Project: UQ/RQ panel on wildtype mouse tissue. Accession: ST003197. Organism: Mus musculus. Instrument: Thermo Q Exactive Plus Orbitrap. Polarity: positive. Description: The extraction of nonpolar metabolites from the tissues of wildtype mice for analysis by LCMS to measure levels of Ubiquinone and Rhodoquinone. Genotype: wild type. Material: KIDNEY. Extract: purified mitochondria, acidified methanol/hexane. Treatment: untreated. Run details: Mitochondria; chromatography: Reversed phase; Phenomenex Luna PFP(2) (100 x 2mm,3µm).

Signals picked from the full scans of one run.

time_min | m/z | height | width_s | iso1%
0.63 | 877.553 | 7.0e4 | 6 | -
0.63 | 834.242 | 3.7e4 | 5 | -
0.63 | 865.596 | 5.6e4 | 1 | -
0.63 | 870.490 | 3.8e4 | 1 | -
0.63 | 823.468 | 6.9e4 | 5 | 83
0.63 | 768.788 | 1.1e5 | 28 | -
0.63 | 886.542 | 7.4e4 | 9 | -
0.63 | 775.547 | 5.8e4 | 8 | -
0.64 | 927.747 | 7.0e4 | 3 | 33
0.64 | 903.579 | 5.7e4 | 2 | -
0.64 | 878.552 | 5.3e4 | 2 | -
0.64 | 726.544 | 1.1e5 | 38 | -
0.64 | 890.607 | 6.4e4 | 1 | -
0.64 | 865.601 | 5.7e4 | 1 | -
0.64 | 740.522 | 1.5e5 | 63 | -
0.64 | 892.510 | 1.1e5 | 59 | -
0.64 | 700.527 | 4.9e4 | 22 | 59
0.64 | 852.509 | 1.3e5 | 13 | -
0.64 | 848.607 | 3.8e4 | 2 | -
0.64 | 731.600 | 7.6e4 | 4 | -
0.64 | 721.555 | 5.8e4 | 24 | -
0.64 | 825.472 | 5.3e4 | 8 | 68
0.65 | 768.321 | 1.3e5 | 37 | -
0.65 | 704.580 | 6.3e4 | 5 | -
0.65 | 764.510 | 5.5e4 | 8 | -
0.65 | 636.543 | 3.6e4 | 49 | -
0.65 | 851.497 | 3.5e4 | 1 | -
0.65 | 692.527 | 8.9e4 | 6 | -
0.65 | 738.542 | 7.5e4 | 4 | -
0.65 | 765.619 | 6.0e4 | 3 | -
0.65 | 678.458 | 3.9e4 | 2 | -
0.65 | 867.476 | 4.2e4 | 5 | -
0.65 | 716.531 | 4.6e4 | 33 | -
0.65 | 768.927 | 5.6e4 | 7 | -
0.66 | 731.591 | 6.8e4 | 1 | -
0.66 | 877.542 | 6.1e4 | 2 | -
0.66 | 620.358 | 5.2e4 | 1 | -
0.66 | 903.581 | 5.0e4 | 2 | -
0.66 | 645.308 | 5.2e4 | 2 | 47
0.66 | 743.554 | 5.2e4 | 5 | -
0.66 | 638.331 | 4.1e4 | 2 | -
0.66 | 789.672 | 3.7e4 | 2 | -
0.66 | 621.300 | 9.4e4 | 2 | 37
0.66 | 878.545 | 4.7e4 | 1 | -
0.66 | 848.615 | 4.0e4 | 1 | -
0.66 | 793.282 | 3.7e4 | 4 | -
0.67 | 966.483 | 3.7e4 | 5 | -
0.67 | 822.462 | 1.1e5 | 2 | -
0.67 | 869.473 | 1.1e5 | 11 | -
0.67 | 859.524 | 9.7e4 | 1 | -
0.67 | 763.604 | 7.6e4 | 42 | -
0.67 | 893.519 | 6.6e4 | 8 | -
0.67 | 824.465 | 6.1e4 | 3 | -
0.67 | 728.556 | 4.0e4 | 5 | -
0.67 | 748.518 | 8.7e4 | 55 | -
0.67 | 883.521 | 7.4e4 | 3 | -
0.67 | 882.475 | 6.4e4 | 2 | -
0.67 | 603.291 | 4.6e4 | 3 | -
0.68 | 768.846 | 1.6e5 | 49 | 42
0.68 | 853.515 | 7.1e4 | 8 | -
0.68 | 768.179 | 5.2e4 | 44 | -
0.68 | 645.302 | 4.0e4 | 2 | -
0.68 | 802.562 | 3.6e4 | 2 | -
0.68 | 755.549 | 3.5e4 | 15 | -
0.68 | 934.519 | 7.6e4 | 4 | -
0.68 | 663.451 | 3.9e4 | 10 | -
0.68 | 965.483 | 3.9e4 | 2 | -
0.68 | 866.456 | 5.1e4 | 1 | -
0.69 | 927.746 | 6.7e4 | 2 | -
0.69 | 602.272 | 4.9e4 | 1 | -
0.69 | 878.561 | 4.6e4 | 1 | -
0.69 | 765.617 | 6.7e4 | 1 | -
0.69 | 602.281 | 5.7e4 | 2 | -
0.70 | 742.556 | 1.1e5 | 100 | -
0.70 | 805.558 | 7.4e4 | 7 | -
0.70 | 753.566 | 6.3e4 | 6 | -
0.70 | 704.570 | 5.7e4 | 1 | -
0.70 | 894.529 | 3.8e4 | 1 | -
0.70 | 692.538 | 6.8e4 | 1 | -
0.70 | 793.282 | 4.2e4 | 7 | -
0.70 | 666.402 | 3.7e4 | 1 | -
0.70 | 792.896 | 1.1e5 | 22 | -
0.70 | 731.595 | 7.1e4 | 7 | -
0.70 | 616.186 | 4.0e4 | 1 | -
0.71 | 797.595 | 7.7e4 | 12 | -
0.71 | 646.242 | 5.4e4 | 2 | -
0.71 | 626.215 | 3.9e4 | 2 | -
0.71 | 874.726 | 9.4e4 | 43 | -
0.71 | 858.731 | 4.1e4 | 12 | 59
0.71 | 822.619 | 1.1e5 | 6 | -
0.71 | 855.564 | 5.1e4 | 19 | -
0.72 | 913.576 | 8.4e4 | 1 | -
0.72 | 935.540 | 4.6e4 | 5 | -
0.72 | 925.741 | 3.8e4 | 5 | -
0.72 | 864.591 | 1.3e5 | 9 | -
0.72 | 816.705 | 7.2e4 | 33 | -
0.72 | 903.573 | 6.8e4 | 3 | -
0.72 | 981.531 | 3.9e4 | 6 | -
0.72 | 881.597 | 1.1e5 | 41 | -
0.72 | 863.582 | 9.7e4 | 36 | -
0.72 | 958.525 | 8.0e4 | 5 | -
0.72 | 913.585 | 7.9e4 | 13 | -
0.72 | 792.830 | 7.9e4 | 10 | 56
0.72 | 602.271 | 5.7e4 | 4 | -
0.72 | 793.896 | 5.4e4 | 26 | -
0.72 | 743.556 | 5.2e4 | 3 | -
0.72 | 875.730 | 5.0e4 | 12 | -
0.72 | 727.544 | 5.0e4 | 25 | -
0.72 | 924.736 | 6.8e4 | 25 | -
0.72 | 769.851 | 6.0e4 | 1 | -
0.73 | 601.517 | 5.9e4 | 17 | 48
0.73 | 654.553 | 5.9e4 | 122 | -
0.73 | 765.639 | 9.4e4 | 8 | -
0.73 | 874.500 | 4.1e4 | 5 | -
0.73 | 751.548 | 8.2e4 | 17 | -
0.73 | 692.531 | 7.6e4 | 28 | -
0.73 | 738.539 | 7.5e4 | 34 | 39
0.73 | 886.730 | 5.3e4 | 6 | -
0.73 | 949.515 | 5.1e4 | 15 | -
0.73 | 600.502 | 4.6e4 | 6 | -
0.73 | 925.513 | 1.2e5 | 6 | -
0.73 | 902.567 | 1.2e5 | 206 | -
0.73 | 883.533 | 8.4e4 | 1 | -
0.73 | 877.550 | 7.9e4 | 9 | -
0.73 | 865.599 | 6.8e4 | 8 | -
0.73 | 733.561 | 6.1e4 | 27 | -
0.74 | 850.509 | 4.9e4 | 1 | -
0.74 | 842.591 | 4.3e4 | 5 | -
0.74 | 944.492 | 3.5e4 | 4 | -
0.74 | 878.581 | 6.3e4 | 2 | -
0.74 | 882.502 | 5.1e4 | 4 | -
0.74 | 862.565 | 3.6e4 | 1 | -
0.74 | 857.540 | 1.2e5 | 17 | -
0.74 | 927.755 | 8.2e4 | 4 | -
0.74 | 942.482 | 6.1e4 | 24 | -
0.74 | 844.527 | 3.7e4 | 3 | -
0.74 | 737.587 | 6.5e4 | 16 | -
0.74 | 824.583 | 5.0e4 | 1 | -
0.74 | 914.570 | 4.2e4 | 14 | -
0.74 | 876.551 | 1.3e5 | 44 | -
0.74 | 859.533 | 9.2e4 | 6 | -
0.74 | 757.552 | 6.9e4 | 25 | -
0.74 | 741.525 | 6.6e4 | 45 | -
0.74 | 704.578 | 6.4e4 | 3 | 38
0.74 | 832.241 | 5.7e4 | 54 | -
0.74 | 846.536 | 3.9e4 | 3 | -
0.74 | 965.492 | 3.9e4 | 7 | -
0.75 | 933.540 | 1.3e5 | 167 | -
0.75 | 852.521 | 1.2e5 | 3 | -
0.75 | 886.541 | 7.8e4 | 7 | -
0.75 | 789.669 | 4.1e4 | 3 | -
0.75 | 833.580 | 9.2e4 | 32 | -
0.75 | 926.530 | 7.6e4 | 32 | 67
0.75 | 845.547 | 5.2e4 | 5 | -
0.75 | 862.553 | 3.5e4 | 2 | -
0.75 | 829.552 | 7.1e4 | 25 | -
0.75 | 950.531 | 4.4e4 | 5 | -
0.75 | 824.573 | 4.1e4 | 1 | -
0.75 | 872.543 | 4.8e4 | 6 | -
0.76 | 753.563 | 6.8e4 | 5 | -
0.76 | 861.542 | 4.4e4 | 7 | -
0.76 | 927.743 | 7.1e4 | 1 | -
0.76 | 850.504 | 5.0e4 | 3 | -
0.76 | 883.530 | 5.8e4 | 1 | -
0.77 | 799.542 | 1.2e5 | 57 | -
0.77 | 854.576 | 9.8e4 | 34 | -
0.77 | 805.552 | 7.1e4 | 1 | -
0.77 | 775.542 | 6.0e4 | 17 | -
0.77 | 878.556 | 4.7e4 | 1 | -
0.77 | 873.710 | 6.8e4 | 29 | -
0.77 | 903.580 | 5.5e4 | 2 | -
0.77 | 842.605 | 5.5e4 | 3 | -
0.77 | 764.614 | 1.4e5 | 1 | -
0.77 | 882.497 | 5.9e4 | 3 | -
0.77 | 769.851 | 6.2e4 | 3 | -
0.77 | 764.509 | 5.7e4 | 3 | -
0.77 | 704.572 | 5.0e4 | 2 | -
0.77 | 693.532 | 3.9e4 | 26 | -
0.78 | 743.555 | 5.3e4 | 12 | -
0.78 | 848.601 | 4.6e4 | 2 | -
0.78 | 908.532 | 6.9e4 | 1 | -
0.78 | 749.530 | 5.9e4 | 15 | -
0.79 | 764.637 | 1.6e5 | 2 | -
0.79 | 886.558 | 7.5e4 | 1 | -
0.79 | 802.569 | 5.2e4 | 13 | -
0.79 | 943.487 | 4.3e4 | 4 | -
0.79 | 927.752 | 6.7e4 | 9 | -
0.79 | 704.581 | 5.1e4 | 4 | -
0.80 | 866.470 | 4.9e4 | 8 | -
0.80 | 870.491 | 3.7e4 | 2 | -
0.80 | 859.524 | 8.4e4 | 1 | -
0.81 | 824.460 | 5.3e4 | 1 | -
0.81 | 859.536 | 8.3e4 | 2 | -
0.81 | 803.564 | 3.8e4 | 1 | -
0.81 | 853.526 | 6.8e4 | 6 | -
0.81 | 769.262 | 6.3e4 | 1 | -
0.81 | 824.477 | 4.1e4 | 5 | -
0.82 | 861.537 | 3.7e4 | 1 | -
0.82 | 764.614 | 1.5e5 | 5 | -
0.82 | 789.549 | 9.7e4 | 15 | -
0.83 | 764.508 | 4.4e4 | 2 | -
0.83 | 864.591 | 1.1e5 | 32 | -
0.83 | 765.638 | 8.4e4 | 1 | -
0.83 | 823.478 | 6.0e4 | 7 | -
0.83 | 950.542 | 3.5e4 | 3 | -
0.84 | 822.463 | 1.1e5 | 32 | -
0.84 | 883.514 | 6.6e4 | 2 | -
0.84 | 792.279 | 5.5e4 | 2 | -
0.84 | 764.636 | 1.5e5 | 1 | -
0.84 | 852.514 | 1.3e5 | 44 | -
0.84 | 762.219 | 3.6e4 | 24 | -
0.85 | 949.515 | 4.2e4 | 11 | -
0.85 | 885.538 | 1.5e5 | 79 | -
0.85 | 867.476 | 3.6e4 | 3 | -
0.85 | 878.551 | 4.3e4 | 1 | -
0.85 | 842.593 | 4.6e4 | 3 | -
0.86 | 805.560 | 7.5e4 | 10 | -
0.86 | 894.525 | 4.7e4 | 13 | -
0.86 | 853.514 | 7.0e4 | 2 | -
0.86 | 882.475 | 7.7e4 | 7 | -
0.86 | 853.517 | 6.6e4 | 6 | -
0.86 | 823.477 | 5.9e4 | 1 | -
0.86 | 825.476 | 4.9e4 | 18 | -
0.86 | 927.526 | 4.1e4 | 1 | -
0.87 | 823.463 | 6.0e4 | 3 | -
0.87 | 749.530 | 5.0e4 | 17 | -
0.87 | 797.595 | 6.0e4 | 4 | -
0.87 | 764.636 | 1.6e5 | 2 | -
0.87 | 635.540 | 8.4e4 | 64 | -
0.87 | 883.527 | 7.2e4 | 2 | -
0.87 | 704.568 | 4.2e4 | 3 | -
0.87 | 878.548 | 4.1e4 | 1 | -
0.88 | 824.457 | 5.6e4 | 3 | -
0.88 | 865.602 | 5.8e4 | 11 | -
0.88 | 927.519 | 5.0e4 | 2 | -
0.89 | 895.527 | 3.5e4 | 2 | -
0.89 | 601.339 | 6.8e4 | 6 | 36
0.89 | 731.591 | 7.6e4 | 8 | -
0.90 | 883.514 | 7.0e4 | 4 | -
0.90 | 773.478 | 5.8e4 | 1 | -
0.90 | 866.453 | 6.0e4 | 3 | -
0.90 | 737.582 | 4.8e4 | 2 | -
0.90 | 702.542 | 4.7e4 | 20 | -
0.90 | 927.531 | 3.9e4 | 1 | -
0.90 | 797.586 | 9.6e4 | 6 | -
0.90 | 874.501 | 3.8e4 | 1 | -
0.91 | 789.526 | 9.9e4 | 2 | -
0.91 | 859.531 | 9.6e4 | 14 | -
0.91 | 704.579 | 5.3e4 | 2 | -
0.91 | 850.497 | 4.7e4 | 3 | -
0.91 | 878.566 | 4.5e4 | 2 | -
0.91 | 803.551 | 4.0e4 | 3 | -
0.91 | 800.538 | 5.5e4 | 25 | 35
0.91 | 823.462 | 5.2e4 | 3 | -
0.92 | 769.850 | 5.8e4 | 3 | -
0.92 | 935.529 | 5.2e4 | 7 | -
0.92 | 842.592 | 3.7e4 | 8 | -
0.92 | 769.261 | 5.9e4 | 1 | -
0.92 | 903.565 | 4.3e4 | 1 | -
0.92 | 867.471 | 3.7e4 | 7 | -
0.93 | 874.498 | 4.1e4 | 2 | -
0.93 | 708.489 | 1.6e5 | 2 | 44
0.93 | 981.530 | 3.5e4 | 4 | -
0.93 | 877.548 | 6.7e4 | 5 | 63
0.93 | 927.523 | 3.9e4 | 2 | -
0.94 | 883.506 | 6.9e4 | 2 | -
0.94 | 731.598 | 6.3e4 | 1 | -
0.94 | 860.507 | 5.5e4 | 2 | -
0.94 | 704.572 | 5.3e4 | 4 | -
0.95 | 665.464 | 9.1e4 | 2 | -
0.95 | 816.728 | 7.3e4 | 1 | -
0.95 | 927.746 | 6.7e4 | 3 | -
0.95 | 866.453 | 5.3e4 | 11 | -
0.96 | 764.512 | 5.7e4 | 9 | -
0.96 | 850.488 | 4.8e4 | 1 | -
0.96 | 823.480 | 5.9e4 | 1 | -
0.96 | 601.335 | 4.4e4 | 3 | -
0.96 | 845.549 | 3.7e4 | 8 | -
0.97 | 737.587 | 5.4e4 | 11 | -
0.97 | 894.523 | 4.2e4 | 4 | -
0.97 | 874.502 | 4.0e4 | 3 | -
0.97 | 805.559 | 6.1e4 | 10 | -
0.97 | 883.517 | 7.0e4 | 13 | -
0.98 | 886.540 | 7.6e4 | 29 | -
0.98 | 903.577 | 5.4e4 | 9 | -
0.98 | 861.546 | 4.8e4 | 7 | -
0.98 | 610.183 | 9.2e4 | 203 | -
0.98 | 877.549 | 6.5e4 | 9 | -
0.98 | 927.748 | 6.1e4 | 3 | -
0.98 | 731.594 | 7.0e4 | 2 | -
0.98 | 894.535 | 4.2e4 | 2 | -
0.98 | 878.575 | 4.1e4 | 1 | -
0.99 | 883.504 | 6.1e4 | 1 | -
0.99 | 792.278 | 5.7e4 | 5 | -
0.99 | 704.575 | 5.1e4 | 1 | -
0.99 | 824.464 | 4.7e4 | 1 | -
0.99 | 965.489 | 3.8e4 | 41 | -
1.00 | 931.577 | 3.9e4 | 2 | -
1.01 | 764.614 | 1.6e5 | 31 | -
1.01 | 823.463 | 4.9e4 | 1 | -
1.01 | 731.597 | 6.3e4 | 1 | -
1.01 | 823.481 | 5.6e4 | 2 | -
1.01 | 913.584 | 7.8e4 | 21 | -
1.01 | 842.608 | 4.6e4 | 4 | -
1.02 | 877.537 | 4.8e4 | 1 | -
1.02 | 949.512 | 4.2e4 | 4 | -
1.03 | 857.549 | 1.0e5 | 5 | -
1.03 | 914.570 | 3.7e4 | 12 | -
1.03 | 853.532 | 6.9e4 | 2 | -
1.03 | 882.498 | 5.7e4 | 3 | -
1.03 | 722.505 | 4.9e4 | 4 | -
1.04 | 824.479 | 3.6e4 | 2 | -
1.04 | 865.603 | 5.9e4 | 12 | -
1.04 | 861.535 | 3.8e4 | 2 | -
1.04 | 775.538 | 4.7e4 | 2 | -
1.04 | 944.493 | 3.8e4 | 16 | -
1.05 | 688.518 | 8.7e4 | 3 | 46
1.05 | 924.736 | 5.6e4 | 23 | -
1.05 | 943.487 | 5.1e4 | 46 | -
1.05 | 883.505 | 6.4e4 | 3 | -
1.05 | 853.517 | 6.1e4 | 1 | -
1.05 | 743.559 | 4.8e4 | 27 | -
1.06 | 731.586 | 6.4e4 | 1 | -
1.06 | 927.527 | 3.9e4 | 11 | -
1.06 | 678.473 | 5.1e4 | 5 | 44
1.06 | 850.494 | 4.8e4 | 6 | -
1.06 | 931.581 | 3.9e4 | 3 | -
1.06 | 877.541 | 3.9e4 | 1 | -
1.07 | 731.597 | 6.3e4 | 1 | -
1.07 | 927.747 | 5.8e4 | 6 | -
1.07 | 861.527 | 3.7e4 | 1 | -
1.07 | 792.278 | 4.9e4 | 3 | -
1.08 | 644.496 | 1.2e5 | 2 | 44
1.08 | 857.547 | 9.9e4 | 3 | -
1.08 | 882.480 | 6.1e4 | 1 | -
1.08 | 842.607 | 5.3e4 | 8 | -
1.08 | 925.744 | 3.7e4 | 6 | -
1.08 | 803.562 | 3.7e4 | 3 | -
1.08 | 792.833 | 4.0e4 | 1 | -
1.08 | 860.514 | 7.3e4 | 27 | -
1.08 | 634.450 | 5.3e4 | 5 | -
1.08 | 775.546 | 4.9e4 | 2 | -
1.08 | 935.540 | 4.2e4 | 2 | -
1.08 | 918.539 | 3.7e4 | 3 | -
1.09 | 874.501 | 3.7e4 | 1 | -
1.09 | 853.527 | 6.0e4 | 7 | -
1.09 | 704.569 | 5.3e4 | 6 | -
1.09 | 845.557 | 3.8e4 | 1 | -
1.09 | 737.588 | 5.2e4 | 12 | -
1.09 | 823.479 | 4.4e4 | 9 | -
1.10 | 874.518 | 3.6e4 | 1 | -
1.10 | 721.557 | 5.1e4 | 51 | -
1.10 | 803.547 | 3.9e4 | 1 | -
1.10 | 894.524 | 3.8e4 | 4 | -
1.11 | 859.538 | 7.5e4 | 2 | -
1.11 | 800.538 | 5.2e4 | 7 | -
1.11 | 878.567 | 5.0e4 | 3 | -
1.11 | 600.463 | 9.6e4 | 3 | 37
1.11 | 935.525 | 3.9e4 | 1 | -
1.11 | 731.591 | 6.6e4 | 11 | -
1.11 | 931.590 | 3.9e4 | 1 | -
1.11 | 908.597 | 7.5e4 | 4 | -
1.11 | 935.534 | 4.3e4 | 2 | -
1.12 | 942.480 | 5.1e4 | 25 | -
1.12 | 927.757 | 6.1e4 | 2 | -
1.12 | 944.493 | 3.9e4 | 8 | 52
1.13 | 857.545 | 9.2e4 | 1 | -
1.13 | 874.504 | 4.0e4 | 1 | 65
1.13 | 844.507 | 3.5e4 | 1 | -
1.13 | 822.469 | 8.8e4 | 2 | -
1.13 | 934.532 | 9.6e4 | 172 | -
1.14 | 931.575 | 4.6e4 | 2 | -
1.14 | 914.579 | 3.8e4 | 1 | -
1.14 | 859.532 | 8.0e4 | 5 | -
1.15 | 882.478 | 6.3e4 | 15 | -
1.15 | 704.572 | 4.9e4 | 3 | -
1.15 | 716.538 | 4.2e4 | 1 | -
1.16 | 850.481 | 4.6e4 | 1 | -
1.16 | 894.527 | 4.0e4 | 12 | 73
1.16 | 878.561 | 4.4e4 | 2 | -
1.17 | 893.519 | 5.1e4 | 40 | -
1.17 | 803.552 | 3.6e4 | 1 | -
1.17 | 769.264 | 4.7e4 | 1 | -
1.17 | 927.526 | 4.1e4 | 5 | -
1.17 | 765.617 | 7.0e4 | 35 | -
1.17 | 749.530 | 4.3e4 | 4 | -
1.18 | 824.479 | 3.9e4 | 5 | -
1.18 | 903.583 | 5.5e4 | 31 | -
1.19 | 601.518 | 5.2e4 | 10 | -
1.19 | 865.602 | 4.9e4 | 1 | -
1.19 | 883.514 | 6.5e4 | 13 | -
1.19 | 704.562 | 4.2e4 | 2 | -
1.20 | 823.480 | 3.8e4 | 1 | -
1.20 | 877.546 | 6.0e4 | 12 | -
1.20 | 692.533 | 5.6e4 | 1 | -
1.20 | 658.511 | 5.0e4 | 3 | -
1.20 | 816.705 | 6.2e4 | 5 | -
1.20 | 931.606 | 4.9e4 | 2 | -
1.20 | 737.579 | 4.7e4 | 1 | -
1.20 | 860.512 | 6.4e4 | 4 | -
